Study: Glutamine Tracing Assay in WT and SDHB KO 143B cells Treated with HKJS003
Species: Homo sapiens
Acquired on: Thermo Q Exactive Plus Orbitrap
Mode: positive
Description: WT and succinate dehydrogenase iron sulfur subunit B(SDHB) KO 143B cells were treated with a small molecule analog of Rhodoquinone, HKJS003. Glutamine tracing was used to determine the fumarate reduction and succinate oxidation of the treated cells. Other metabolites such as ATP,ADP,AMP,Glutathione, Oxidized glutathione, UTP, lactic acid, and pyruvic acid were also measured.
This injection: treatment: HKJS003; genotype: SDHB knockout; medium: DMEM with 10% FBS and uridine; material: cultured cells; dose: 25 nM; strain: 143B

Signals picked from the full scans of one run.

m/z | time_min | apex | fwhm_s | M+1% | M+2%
126.022 | 8.28 | 1.2e7 | 16 | 3 | -
88.052 | 8.28 | 5.3e6 | 10 | - | -
134.057 | 8.28 | 2.2e6 | 16 | - | -
83.060 | 8.28 | 1.5e6 | 14 | - | -
171.076 | 8.28 | 1.2e6 | 14 | - | -
87.049 | 8.28 | 5.6e5 | 17 | - | -
154.087 | 8.31 | 7.3e8 | 14 | 0 | 1
136.064 | 8.31 | 6.3e8 | 16 | 0 | 1
177.090 | 8.31 | 3.9e7 | 16 | 2 | 1
153.084 | 8.31 | 3.0e7 | 16 | - | -
135.061 | 8.31 | 2.7e7 | 14 | - | -
130.050 | 8.31 | 2.2e7 | 13 | 6 | -
107.079 | 8.31 | 1.5e7 | 13 | - | -
153.090 | 8.31 | 1.0e7 | 16 | 18 | 11
664.116 | 8.31 | 8.6e6 | 14 | 26 | 6
84.045 | 8.31 | 4.3e6 | 16 | 6 | -
107.066 | 8.31 | 3.2e6 | 14 | - | -
176.087 | 8.31 | 1.7e6 | 17 | - | -
72.081 | 8.31 | 1.5e6 | 35 | - | -
89.058 | 8.31 | 1.2e6 | 11 | - | -
180.103 | 8.31 | 1.1e6 | 11 | - | -
307.167 | 8.31 | 8.4e5 | 17 | - | -
141.139 | 8.31 | 5.7e5 | 54 | - | -
152.081 | 8.33 | 2.3e6 | 14 | - | -
110.027 | 8.33 | 2.0e6 | 14 | - | -
89.055 | 8.35 | 1.4e8 | 7 | - | -
123.056 | 8.35 | 3.2e6 | 13 | - | -
136.116 | 8.35 | 6.5e5 | 13 | - | -
146.092 | 8.38 | 3.2e6 | 13 | - | -
132.102 | 8.38 | 1.3e6 | 28 | - | -
74.097 | 8.40 | 1.9e7 | 20 | - | -
88.076 | 8.40 | 3.7e6 | 10 | - | -
138.068 | 8.40 | 3.3e6 | 8 | - | -
115.123 | 8.40 | 8.3e5 | 54 | - | -
158.059 | 8.40 | 6.6e5 | 13 | - | -
272.172 | 8.40 | 6.1e5 | 25 | - | -
154.060 | 8.40 | 6.0e5 | 6 | - | -
176.069 | 8.42 | 4.6e6 | 13 | - | -
89.055 | 8.45 | 6.2e7 | 6 | - | -
195.088 | 8.45 | 1.6e6 | 10 | - | -
190.071 | 8.45 | 9.1e5 | 10 | 12 | -
365.105 | 8.45 | 8.2e5 | 6 | - | -
244.166 | 8.45 | 6.6e5 | 28 | - | -
74.097 | 8.47 | 2.0e7 | 6 | - | -
130.159 | 8.47 | 6.2e6 | 40 | - | -
139.123 | 8.47 | 2.3e6 | 128 | - | -
111.092 | 8.47 | 1.0e6 | 95 | - | -
196.085 | 8.47 | 1.0e6 | 9 | - | -
90.092 | 8.47 | 7.4e5 | 240 | - | -
88.058 | 8.52 | 1.5e6 | 6 | - | -
90.055 | 8.54 | 6.3e6 | 10 | - | -
110.072 | 8.54 | 4.3e6 | 16 | - | -
149.058 | 8.54 | 1.3e6 | 4 | - | -
131.047 | 8.54 | 8.7e5 | 21 | - | -
351.064 | 8.54 | 5.7e5 | 17 | - | -
88.076 | 8.57 | 3.5e6 | 30 | - | -
335.090 | 8.57 | 2.8e6 | 17 | - | -
336.087 | 8.57 | 1.8e6 | 17 | - | -
361.183 | 8.57 | 1.6e6 | 13 | 11 | 10
136.077 | 8.57 | 6.5e5 | 48 | - | -
84.045 | 8.61 | 3.4e6 | 6 | - | -
227.114 | 8.61 | 1.1e6 | 13 | 14 | -
346.047 | 8.61 | 6.0e5 | 16 | - | -
308.091 | 8.64 | 4.5e7 | 13 | 7 | 3
313.108 | 8.64 | 3.9e7 | 13 | - | -
314.105 | 8.64 | 2.5e7 | 13 | 2 | 4
156.077 | 8.64 | 2.2e7 | 35 | 7 | -
309.088 | 8.64 | 9.6e6 | 13 | - | -
118.087 | 8.64 | 8.6e6 | 57 | - | -
110.072 | 8.64 | 5.9e6 | 10 | - | -
311.101 | 8.64 | 5.7e6 | 13 | 24 | -
330.073 | 8.64 | 3.3e6 | 17 | - | -
86.052 | 8.64 | 2.5e6 | 6 | - | -
315.102 | 8.64 | 2.3e6 | 13 | 18 | -
179.049 | 8.64 | 2.2e6 | 13 | - | -
104.071 | 8.64 | 2.1e6 | 11 | 5 | -
134.063 | 8.64 | 1.2e6 | 4 | - | -
170.092 | 8.64 | 5.6e5 | 41 | - | -
312.098 | 8.66 | 3.6e6 | 11 | - | -
103.052 | 8.66 | 1.4e6 | 6 | - | -
76.040 | 8.66 | 7.9e5 | 13 | - | -
133.055 | 8.66 | 7.7e5 | 7 | - | -
134.057 | 8.68 | 5.3e6 | 7 | - | -
106.050 | 8.68 | 2.2e6 | 14 | - | -
132.102 | 8.68 | 1.3e6 | 34 | - | -
331.069 | 8.68 | 8.4e5 | 16 | - | -
100.113 | 8.68 | 8.1e5 | 201 | - | -
213.099 | 8.68 | 6.8e5 | 18 | - | -
88.058 | 8.71 | 2.9e7 | 11 | - | -
89.055 | 8.71 | 2.6e7 | 14 | - | -
84.045 | 8.71 | 7.5e6 | 10 | - | -
107.066 | 8.71 | 5.9e6 | 8 | - | -
86.052 | 8.71 | 5.4e6 | 10 | - | -
134.063 | 8.71 | 2.2e6 | 8 | - | -
85.048 | 8.71 | 1.6e6 | 13 | - | -
86.097 | 8.71 | 1.3e6 | 7 | - | -
105.059 | 8.71 | 1.0e6 | 11 | - | -
174.087 | 8.71 | 6.5e5 | 8 | - | -
153.077 | 8.73 | 1.3e8 | 11 | 1 | 1
154.074 | 8.73 | 9.7e7 | 11 | - | -
135.067 | 8.73 | 4.3e7 | 11 | - | -
148.061 | 8.73 | 3.7e7 | 11 | 15 | 15
149.058 | 8.73 | 2.5e7 | 11 | 17 | 16
151.071 | 8.73 | 2.4e7 | 11 | - | -
152.068 | 8.73 | 1.7e7 | 13 | 2 | 4
130.050 | 8.73 | 1.4e7 | 13 | 15 | 14
399.144 | 8.73 | 1.0e7 | 11 | 14 | 17
131.047 | 8.73 | 8.9e6 | 10 | 15 | 12
106.069 | 8.73 | 8.4e6 | 8 | - | -
133.060 | 8.73 | 8.0e6 | 10 | - | -
152.074 | 8.73 | 6.5e6 | 11 | - | -
85.042 | 8.73 | 5.4e6 | 11 | - | -
216.063 | 8.73 | 5.0e6 | 10 | 6 | -
87.049 | 8.73 | 3.9e6 | 10 | - | -
176.093 | 8.73 | 3.0e6 | 11 | - | -
102.055 | 8.73 | 2.5e6 | 10 | - | -
402.135 | 8.73 | 1.7e6 | 11 | - | -
104.062 | 8.73 | 1.5e6 | 11 | - | -
87.055 | 8.73 | 1.2e6 | 10 | - | -
86.045 | 8.73 | 1.2e6 | 11 | - | -
136.051 | 8.73 | 7.8e5 | 10 | - | -
171.077 | 8.73 | 7.6e5 | 14 | 19 | 23
403.132 | 8.73 | 7.1e5 | 8 | 21 | -
159.077 | 8.75 | 1.1e7 | 16 | 7 | -
262.051 | 8.75 | 6.5e6 | 37 | 3 | -
113.071 | 8.75 | 1.1e6 | 13 | - | -
246.156 | 8.75 | 8.6e5 | 10 | - | -
89.042 | 8.75 | 7.7e5 | 11 | - | -
74.097 | 8.78 | 1.9e7 | 13 | - | -
176.103 | 8.78 | 1.3e7 | 14 | 7 | -
206.055 | 8.78 | 3.9e6 | 20 | - | -
86.097 | 8.78 | 2.5e6 | 4 | - | -
582.211 | 8.80 | 7.0e5 | 14 | 45 | -
222.029 | 8.80 | 5.9e5 | 20 | - | -
125.000 | 8.82 | 3.5e6 | 8 | - | -
104.107 | 8.82 | 2.7e6 | 7 | - | -
98.985 | 8.82 | 1.1e6 | 8 | - | -
367.139 | 8.85 | 1.6e8 | 14 | 11 | -
427.106 | 8.85 | 3.2e6 | 18 | - | -
395.161 | 8.85 | 8.6e5 | 21 | - | -
184.073 | 8.87 | 8.1e8 | 16 | 6 | -
185.071 | 8.87 | 3.4e6 | 16 | 6 | -
86.097 | 8.87 | 3.3e6 | 6 | 7 | -
389.121 | 8.87 | 1.8e6 | 14 | 12 | -
166.026 | 8.87 | 8.0e5 | 16 | - | -
162.076 | 8.90 | 1.3e6 | 11 | - | -
572.187 | 8.90 | 8.5e5 | 13 | - | -
733.272 | 8.90 | 7.0e5 | 10 | 25 | -
550.206 | 8.92 | 9.3e6 | 11 | 17 | 4
184.067 | 8.92 | 3.8e6 | 13 | - | -
369.144 | 8.92 | 2.9e6 | 14 | 16 | -
184.107 | 8.92 | 6.4e5 | 18 | - | -
140.011 | 8.92 | 6.4e5 | 17 | - | -
428.109 | 8.92 | 5.6e5 | 16 | - | -
74.097 | 8.94 | 1.6e7 | 4 | - | -
184.063 | 8.94 | 2.5e6 | 17 | - | -
86.097 | 8.97 | 2.6e6 | 16 | 9 | -
184.097 | 8.97 | 1.1e6 | 16 | - | -
184.047 | 8.97 | 5.8e5 | 7 | - | -
184.052 | 8.99 | 7.0e5 | 16 | - | -
113.108 | 9.06 | 2.8e6 | 98 | - | -
791.155 | 9.06 | 8.0e5 | 19 | 34 | -
90.092 | 9.06 | 6.9e5 | 35 | - | -
428.037 | 9.06 | 6.5e5 | 13 | - | -
74.097 | 9.09 | 2.2e7 | 18 | - | -
114.067 | 9.09 | 1.1e6 | 7 | - | -
395.109 | 9.09 | 9.9e5 | 9 | - | -
212.043 | 9.13 | 1.3e7 | 11 | 4 | 1
111.092 | 9.13 | 9.9e5 | 13 | - | -
74.097 | 9.16 | 2.2e7 | 6 | 5 | -
138.055 | 9.16 | 7.3e6 | 7 | 8 | 1
405.009 | 9.16 | 1.8e6 | 13 | 10 | -
422.036 | 9.16 | 1.3e6 | 13 | 11 | -
96.045 | 9.16 | 1.1e6 | 13 | - | -
204.087 | 9.18 | 1.5e7 | 11 | 8 | 1
608.089 | 9.18 | 1.4e7 | 13 | 23 | 7
186.076 | 9.18 | 8.1e6 | 11 | 10 | 1
88.076 | 9.18 | 4.2e6 | 43 | - | -
114.067 | 9.18 | 1.8e6 | 19 | 5 | -
168.066 | 9.18 | 1.4e6 | 10 | 12 | -
407.166 | 9.18 | 1.0e6 | 9 | - | -
625.116 | 9.18 | 1.0e6 | 13 | 34 | 9
126.055 | 9.18 | 7.4e5 | 11 | - | -
187.073 | 9.18 | 7.4e5 | 11 | - | -
139.052 | 9.18 | 7.3e5 | 7 | - | -
245.113 | 9.18 | 6.0e5 | 14 | 14 | -
144.066 | 9.20 | 2.7e6 | 10 | 6 | -
205.084 | 9.20 | 1.4e6 | 11 | 8 | 10
653.147 | 9.20 | 7.1e5 | 16 | 36 | -
74.097 | 9.23 | 2.0e7 | 4 | 6 | -
630.072 | 9.25 | 6.3e5 | 19 | 24 | -
74.097 | 9.32 | 1.8e7 | 6 | - | -
367.139 | 9.35 | 1.9e6 | 12 | 12 | -
111.092 | 9.35 | 9.0e5 | 7 | - | -
74.097 | 9.37 | 2.0e7 | 10 | - | -
146.165 | 9.37 | 1.1e6 | 6 | 9 | -
399.145 | 9.37 | 5.9e5 | 13 | 18 | 19
277.140 | 9.40 | 6.9e6 | 12 | 12 | 2
282.156 | 9.40 | 2.5e6 | 12 | 7 | -
110.072 | 9.40 | 1.3e6 | 9 | 6 | -
